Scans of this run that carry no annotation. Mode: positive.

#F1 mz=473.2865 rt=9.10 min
strong (>30%): 64.9777 200.9520 361.1924 473.2840 305.1305 417.2553
medium (5-30%): 249.0673 233.0771 277.0674 57.0703

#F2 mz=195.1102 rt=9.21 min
strong (>30%): 195.1082
medium (5-30%): 110.0938 136.0472 58.0654 108.0055 125.1241 84.0035

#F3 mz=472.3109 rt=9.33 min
strong (>30%): 472.3111
medium (5-30%): 64.9776 200.9517 257.8009 77.9892
weak (<5%): 302.0446 428.4647 162.9137 166.9811 109.0096

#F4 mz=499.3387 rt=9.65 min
strong (>30%): 499.3387 90.9766 158.9638 226.9513
medium (5-30%): 486.1548 151.0796 129.8470 56.0509 53.0179

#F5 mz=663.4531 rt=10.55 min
strong (>30%): 495.2656 439.2031 383.1405 551.3282 327.0778 57.0704
medium (5-30%): 607.3876
weak (<5%): 147.1164 251.0457 128.0759

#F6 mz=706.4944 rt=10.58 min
strong (>30%): 495.2650 439.2026 383.1406 551.3292 607.3921 57.0703
medium (5-30%): 327.0775 663.4536
weak (<5%): 354.1346 494.7864

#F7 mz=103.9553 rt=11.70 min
strong (>30%): 62.9294
medium (5-30%): 60.0814

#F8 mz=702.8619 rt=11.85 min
strong (>30%): 226.9511 158.9638 90.9765
medium (5-30%): 362.9256
weak (<5%): 294.9381

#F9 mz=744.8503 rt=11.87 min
strong (>30%): 200.9519 64.9777
medium (5-30%): 336.9262 90.9765 226.9518
weak (<5%): 404.9155 158.9632

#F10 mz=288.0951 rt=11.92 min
strong (>30%): 288.0952
medium (5-30%): 208.8825 226.8929 264.8728 236.8775 87.0439 282.8839
weak (<5%): 255.7254 67.8986

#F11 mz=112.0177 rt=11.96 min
strong (>30%): 89.0018 70.9420 88.9523 98.0071
medium (5-30%): 106.9627 88.0042

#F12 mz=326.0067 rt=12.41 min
strong (>30%): 202.0846 326.0067 245.0907
medium (5-30%): 296.9795 266.9584 308.9805 272.9691 244.9742 201.0764 228.0637

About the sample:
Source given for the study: environmental samples
Mass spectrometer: Q Exactive
Method: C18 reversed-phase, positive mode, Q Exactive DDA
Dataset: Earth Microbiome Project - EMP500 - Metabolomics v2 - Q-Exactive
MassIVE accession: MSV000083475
